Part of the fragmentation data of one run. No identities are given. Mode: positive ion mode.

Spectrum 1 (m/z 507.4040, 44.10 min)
- 451.291 (5)
- 461.490 (4)
- 471.524 (12)
- 489.536 (100)

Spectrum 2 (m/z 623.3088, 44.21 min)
- 267.221 (21)
- 321.992 (14)
- 511.324 (9)
- 567.358 (100)
- 605.742 (12)
- 606.367 (40)

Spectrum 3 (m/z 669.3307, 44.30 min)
- 295.360 (67)
- 309.182 (6)
- 314.347 (42)
- 340.068 (20)
- 356.341 (20)
- 363.264 (7)
- 449.328 (5)
- 503.477 (6)
- 529.455 (5)
- 553.439 (7)
- 557.445 (6)
- 598.605 (5)
- 606.624 (5)
- 613.359 (18)
- 624.441 (100)
- 630.711 (18)
- 631.718 (8)
- 632.625 (8)
- 633.629 (8)
- 634.610 (10)
- 649.898 (5)
- 651.598 (51)
- 652.442 (91)
- 660.705 (4)

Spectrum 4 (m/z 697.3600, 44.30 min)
- 146.981 (7)
- 514.457 (88)
- 638.450 (100)

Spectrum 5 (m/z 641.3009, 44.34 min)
- 267.245 (50)
- 310.154 (7)
- 314.359 (22)
- 328.344 (77)
- 339.987 (24)
- 341.293 (5)
- 359.330 (9)
- 371.201 (6)
- 409.441 (5)
- 478.871 (5)
- 491.516 (6)
- 495.602 (8)
- 511.662 (5)
- 516.876 (8)
- 517.539 (100)
- 529.442 (8)
- 537.451 (9)
- 553.393 (7)
- 581.418 (5)
- 583.541 (24)
- 585.294 (44)
- 588.679 (5)
- 605.501 (13)
- 606.679 (7)
- 609.453 (11)
- 613.458 (7)
- 623.457 (80)
- 624.387 (98)

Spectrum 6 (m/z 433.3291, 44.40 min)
- 85.104 (40)
- 99.109 (19)
- 127.125 (58)
- 141.139 (71)
- 149.016 (41)
- 195.177 (8)
- 275.118 (98)
- 289.132 (100)
- 293.168 (21)
- 307.276 (21)
- 415.506 (9)

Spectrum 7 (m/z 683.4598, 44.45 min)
- 184.092 (11)
- 239.169 (11)
- 258.321 (12)
- 279.350 (11)
- 284.333 (15)
- 295.311 (29)
- 341.133 (12)
- 383.201 (10)
- 429.144 (78)
- 477.482 (10)
- 478.422 (14)
- 498.490 (10)
- 516.724 (13)
- 581.548 (13)
- 582.479 (11)
- 583.744 (20)
- 608.477 (23)
- 609.514 (14)
- 621.620 (10)
- 623.513 (17)
- 625.505 (30)
- 627.501 (24)
- 637.688 (12)
- 647.704 (22)
- 664.927 (17)
- 665.541 (100)
- 666.489 (44)
- 674.979 (17)

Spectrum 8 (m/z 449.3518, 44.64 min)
- 83.112 (7)
- 85.112 (42)
- 99.115 (24)
- 109.121 (7)
- 123.077 (10)
- 141.115 (100)
- 142.113 (82)
- 143.131 (23)
- 149.047 (6)
- 150.081 (5)
- 151.161 (8)
- 289.239 (31)
- 290.150 (69)
- 291.115 (82)
- 307.160 (17)
- 308.202 (51)
- 309.203 (69)
- 391.479 (12)
- 393.375 (4)
- 407.419 (4)
- 413.485 (7)
- 431.401 (69)

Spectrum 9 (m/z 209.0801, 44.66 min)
- 149.047 (100)
- 167.034 (59)
- 182.208 (9)
- 191.062 (100)

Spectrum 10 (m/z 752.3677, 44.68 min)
- 184.100 (100)
- 364.405 (7)
- 392.358 (9)
- 496.500 (12)
- 497.503 (9)
- 498.479 (17)
- 599.578 (6)
- 611.797 (6)
- 665.631 (10)
- 689.837 (6)
- 693.592 (7)
- 707.747 (5)
- 717.578 (6)
- 734.764 (11)
- 735.671 (4)

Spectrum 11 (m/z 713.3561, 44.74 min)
- 184.024 (55)
- 185.040 (7)
- 309.260 (4)
- 650.311 (7)
- 654.470 (45)
- 678.297 (7)
- 695.676 (28)
- 696.356 (100)

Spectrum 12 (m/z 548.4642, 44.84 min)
- 237.243 (4)
- 394.482 (8)
- 437.336 (6)
- 490.586 (6)
- 492.462 (10)
- 493.349 (100)
- 503.563 (6)
- 512.496 (7)
- 513.480 (6)
- 530.496 (89)
- 531.469 (33)

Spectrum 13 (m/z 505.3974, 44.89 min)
- 151.118 (7)
- 163.112 (5)
- 282.311 (7)
- 295.361 (6)
- 361.357 (6)
- 377.328 (5)
- 405.362 (10)
- 445.540 (17)
- 447.368 (10)
- 449.326 (12)
- 487.552 (100)

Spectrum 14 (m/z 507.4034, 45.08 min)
- 183.205 (5)
- 448.492 (8)
- 451.343 (7)
- 461.520 (6)
- 471.554 (11)
- 489.462 (100)

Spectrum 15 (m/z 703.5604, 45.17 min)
- 184.011 (100)
- 185.028 (27)
- 186.087 (11)
- 685.578 (13)

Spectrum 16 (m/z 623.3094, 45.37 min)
- 227.129 (7)
- 228.151 (7)
- 267.259 (46)
- 309.325 (5)
- 321.983 (33)
- 511.398 (4)
- 567.364 (42)
- 604.718 (6)
- 605.674 (29)
- 606.317 (100)

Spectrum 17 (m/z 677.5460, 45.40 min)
- 184.073 (100)
- 185.076 (30)
- 186.077 (13)

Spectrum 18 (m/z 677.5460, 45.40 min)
- 184.068 (100)
- 185.070 (31)
- 186.066 (11)
- 659.593 (13)

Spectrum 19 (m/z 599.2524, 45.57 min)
- 225.195 (37)
- 227.163 (10)
- 282.221 (4)
- 311.272 (9)
- 313.244 (51)
- 314.315 (5)
- 339.258 (6)
- 340.089 (29)
- 469.392 (5)
- 475.408 (10)
- 487.325 (5)
- 515.414 (5)
- 541.477 (9)
- 543.368 (49)
- 571.502 (5)
- 580.717 (34)
- 581.601 (84)
- 582.314 (100)

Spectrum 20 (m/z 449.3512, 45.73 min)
- 86.117 (17)
- 99.129 (31)
- 100.121 (16)
- 141.119 (100)
- 142.151 (71)
- 289.177 (45)
- 290.205 (93)
- 291.143 (92)
- 307.303 (6)
- 308.213 (19)
- 309.282 (26)
- 391.394 (7)
- 431.397 (39)

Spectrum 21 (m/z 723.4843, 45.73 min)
- 146.981 (11)
- 184.073 (8)
- 540.473 (100)
- 664.464 (39)

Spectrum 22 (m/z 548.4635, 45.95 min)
- 210.210 (4)
- 211.259 (5)
- 437.076 (7)
- 485.402 (5)
- 488.531 (5)
- 490.512 (5)
- 493.263 (100)
- 503.424 (7)
- 513.397 (5)
- 530.564 (68)
- 531.506 (32)

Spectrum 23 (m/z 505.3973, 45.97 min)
- 351.368 (7)
- 363.434 (5)
- 377.663 (6)
- 387.661 (7)
- 389.685 (7)
- 431.417 (11)
- 449.422 (10)
- 459.536 (8)
- 469.698 (9)
- 487.566 (100)
- 488.542 (4)
- 497.249 (18)

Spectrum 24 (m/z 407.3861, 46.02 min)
- 95.085 (57)
- 97.101 (34)
- 109.101 (99)
- 111.080 (17)
- 111.116 (42)
- 113.059 (100)
- 121.101 (21)
- 123.080 (37)
- 123.116 (100)
- 125.096 (16)
- 127.075 (34)
- 135.116 (15)
- 137.096 (38)
- 137.132 (66)
- 141.091 (20)
- 151.111 (24)
- 151.148 (58)
- 155.106 (38)
- 165.127 (21)
- 165.163 (33)
- 169.122 (19)
- 179.142 (22)
- 179.178 (16)
- 183.138 (18)
- 193.158 (14)
- 197.153 (21)
- 389.378 (24)
- 407.392 (91)

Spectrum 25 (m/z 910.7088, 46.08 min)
- 283.018 (100)
- 284.022 (15)
- 341.305 (5)
- 629.546 (4)
- 650.518 (10)

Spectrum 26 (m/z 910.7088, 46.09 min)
- 283.028 (36)
- 284.155 (8)
- 628.801 (7)
- 629.724 (8)
- 649.668 (17)
- 650.587 (100)
- 651.593 (84)

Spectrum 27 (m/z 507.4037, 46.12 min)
- 448.439 (5)
- 451.377 (9)
- 461.534 (7)
- 489.476 (100)
- 490.465 (6)

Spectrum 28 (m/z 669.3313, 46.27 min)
- 179.187 (4)
- 277.261 (5)
- 295.313 (77)
- 308.287 (96)
- 309.246 (63)
- 310.356 (7)
- 340.106 (25)
- 356.388 (6)
- 361.368 (36)
- 362.308 (41)
- 384.351 (5)
- 387.676 (6)
- 534.742 (7)
- 545.655 (5)
- 557.442 (6)
- 580.637 (5)
- 609.638 (8)
- 611.709 (7)
- 613.501 (35)
- 623.533 (12)
- 624.550 (6)
- 632.000 (6)
- 637.630 (5)
- 650.665 (11)
- 651.618 (83)
- 652.425 (100)
- 660.752 (8)

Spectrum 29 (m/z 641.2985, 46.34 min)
- 227.261 (10)
- 239.236 (5)
- 267.207 (26)
- 284.259 (5)
- 314.301 (11)
- 320.343 (5)
- 329.252 (5)
- 339.977 (24)
- 341.274 (6)
- 351.210 (5)
- 353.380 (14)
- 469.437 (6)
- 495.570 (16)
- 497.318 (7)
- 500.519 (10)
- 511.254 (6)
- 517.433 (100)
- 578.550 (10)
- 583.508 (10)
- 585.365 (57)
- 587.650 (10)
- 596.579 (6)
- 597.528 (5)
- 598.598 (6)
- 605.383 (24)
- 622.780 (7)
- 623.500 (56)
- 624.262 (88)

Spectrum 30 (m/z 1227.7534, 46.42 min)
- 282.312 (14)
- 309.368 (100)
- 310.336 (17)
- 518.352 (36)
- 730.865 (21)
- 763.887 (15)
- 844.724 (19)
- 865.784 (20)
- 873.585 (17)
- 892.983 (35)
- 917.305 (38)
- 921.469 (22)
- 924.134 (15)
- 936.640 (16)
- 971.709 (65)
- 1006.910 (21)
- 1068.892 (26)
- 1073.931 (16)
- 1085.733 (22)
- 1110.999 (16)
- 1125.810 (23)
- 1137.216 (21)
- 1155.801 (25)
- 1167.306 (23)
- 1183.945 (20)
- 1192.320 (15)
- 1209.968 (31)
- 1211.010 (35)

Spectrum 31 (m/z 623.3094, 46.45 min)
- 267.274 (57)
- 322.000 (37)
- 511.300 (4)
- 567.345 (46)
- 604.444 (8)
- 605.615 (27)
- 606.318 (100)

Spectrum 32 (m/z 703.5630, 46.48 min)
- 184.053 (100)
- 185.074 (22)
- 186.098 (9)
- 685.659 (13)

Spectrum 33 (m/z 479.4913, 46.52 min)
- 140.121 (100)
- 405.474 (14)
- 423.253 (12)
- 433.452 (12)
- 434.399 (17)
- 443.490 (6)
- 461.498 (57)
- 462.489 (45)

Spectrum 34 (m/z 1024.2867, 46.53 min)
- 95.085 (8)
- 109.100 (5)
- 121.101 (5)
- 227.200 (25)
- 247.241 (7)
- 255.232 (21)
- 265.251 (11)
- 281.249 (5)
- 283.263 (20)
- 309.277 (7)
- 340.004 (100)

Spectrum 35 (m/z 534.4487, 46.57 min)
- 199.215 (5)
- 227.250 (4)
- 392.464 (4)
- 423.231 (10)
- 447.447 (13)
- 474.544 (4)
- 476.510 (9)
- 477.509 (5)
- 479.369 (13)
- 489.444 (5)
- 492.430 (5)
- 498.872 (13)
- 516.496 (100)
- 517.427 (36)

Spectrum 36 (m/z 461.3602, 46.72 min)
- 83.115 (15)
- 85.122 (36)
- 99.108 (38)
- 120.988 (14)
- 141.097 (65)
- 149.079 (14)
- 155.130 (33)
- 167.096 (17)
- 191.066 (32)
- 209.054 (29)
- 219.220 (5)
- 289.143 (54)
- 303.136 (37)
- 307.198 (100)
- 321.202 (97)
- 403.454 (5)
- 405.297 (13)
- 425.516 (5)
- 443.452 (55)
- 444.425 (7)

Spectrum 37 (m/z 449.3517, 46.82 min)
- 85.114 (35)
- 86.110 (16)
- 99.101 (23)
- 100.133 (12)
- 109.140 (4)
- 123.121 (8)
- 141.120 (78)
- 142.160 (72)
- 143.113 (17)
- 149.009 (8)
- 150.105 (5)
- 151.188 (10)
- 165.086 (5)
- 289.155 (41)
- 290.155 (100)
- 291.154 (95)
- 307.277 (11)
- 308.201 (31)
- 309.188 (43)
- 391.460 (21)
- 407.467 (4)
- 413.426 (7)
- 431.475 (70)

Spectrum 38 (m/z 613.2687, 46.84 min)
- 239.268 (36)
- 340.008 (18)
- 557.371 (8)
- 596.131 (100)

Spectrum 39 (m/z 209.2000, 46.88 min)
- 149.041 (95)
- 167.107 (61)
- 191.077 (100)

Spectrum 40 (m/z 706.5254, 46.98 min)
- 184.116 (100)
- 185.053 (28)
- 186.059 (12)

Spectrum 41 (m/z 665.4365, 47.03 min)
- 146.981 (18)
- 149.060 (7)
- 184.072 (9)
- 207.136 (4)
- 347.260 (9)
- 415.331 (4)
- 479.229 (10)
- 495.264 (11)
- 496.266 (10)
- 497.231 (16)
- 497.289 (11)
- 535.297 (30)
- 540.473 (24)
- 541.476 (100)
- 551.327 (17)
- 553.294 (20)
- 553.348 (8)
- 591.358 (43)
- 607.387 (13)
- 609.329 (6)
- 647.420 (61)

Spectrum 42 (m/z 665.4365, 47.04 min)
- 541.460 (14)
- 553.374 (4)
- 591.389 (10)
- 609.373 (46)
- 647.455 (100)

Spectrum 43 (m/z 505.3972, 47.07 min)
- 351.301 (5)
- 407.345 (7)
- 447.527 (5)
- 449.345 (6)
- 459.514 (7)
- 460.507 (4)
- 487.504 (100)
- 488.537 (5)

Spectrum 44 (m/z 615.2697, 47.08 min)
- 239.270 (20)
- 240.274 (6)
- 241.277 (7)
- 340.078 (5)
- 342.010 (12)
- 596.763 (6)
- 597.608 (19)
- 598.260 (100)

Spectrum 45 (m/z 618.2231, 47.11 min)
- 279.119 (7)
- 308.284 (16)
- 341.318 (11)
- 342.308 (8)
- 361.389 (21)
- 362.244 (5)
- 432.460 (5)
- 495.565 (6)
- 505.469 (9)
- 518.722 (6)
- 520.565 (5)
- 531.341 (8)
- 544.461 (12)
- 555.458 (7)
- 559.613 (5)
- 560.741 (14)
- 561.561 (12)
- 562.455 (16)
- 571.858 (6)
- 572.698 (7)
- 573.511 (16)
- 581.730 (8)
- 582.798 (8)
- 583.655 (13)
- 599.638 (82)
- 600.628 (100)
- 601.505 (31)
- 612.995 (5)

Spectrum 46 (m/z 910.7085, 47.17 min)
- 133.085 (6)
- 184.074 (6)
- 227.200 (8)
- 255.231 (13)
- 265.008 (4)
- 283.018 (100)
- 283.262 (17)
- 284.022 (12)
- 311.293 (10)
- 341.302 (5)
- 342.303 (4)
- 628.534 (10)
- 650.517 (12)

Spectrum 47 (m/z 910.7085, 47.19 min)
- 255.171 (10)
- 283.039 (62)
- 284.041 (5)
- 311.367 (9)
- 605.588 (4)
- 628.563 (12)
- 629.726 (18)
- 649.637 (23)
- 650.606 (100)
- 651.605 (95)
- 849.344 (5)
- 880.710 (7)
- 881.321 (4)
- 893.847 (6)
- 910.707 (7)

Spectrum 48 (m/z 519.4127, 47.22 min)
- 123.108 (5)
- 151.142 (8)
- 193.165 (4)
- 265.288 (4)
- 407.346 (4)
- 463.300 (35)
- 483.533 (6)
- 501.517 (100)

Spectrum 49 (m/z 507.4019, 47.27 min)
- 448.419 (4)
- 451.257 (14)
- 461.669 (15)
- 462.362 (53)
- 471.516 (11)
- 489.440 (100)
- 490.476 (6)

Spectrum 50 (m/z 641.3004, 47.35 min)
- 95.085 (7)
- 295.073 (4)
- 328.356 (5)
- 350.297 (4)
- 417.221 (7)
- 473.279 (31)
- 529.342 (100)
- 585.408 (26)

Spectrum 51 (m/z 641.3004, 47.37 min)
- 267.281 (8)
- 529.430 (7)
- 583.579 (4)
- 585.443 (100)
- 623.517 (25)
- 624.418 (22)

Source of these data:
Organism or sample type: Homo sapiens
MS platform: LTQ Orbitrap Velos
Study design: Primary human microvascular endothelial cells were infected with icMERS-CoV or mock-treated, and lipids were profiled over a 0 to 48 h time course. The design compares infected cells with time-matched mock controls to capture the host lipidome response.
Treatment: mock infection
Extract: MPLEx chloroform phase (lipids)
Material: primary human microvascular endothelial cells
Method: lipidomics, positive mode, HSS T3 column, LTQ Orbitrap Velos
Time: 0 h
Title: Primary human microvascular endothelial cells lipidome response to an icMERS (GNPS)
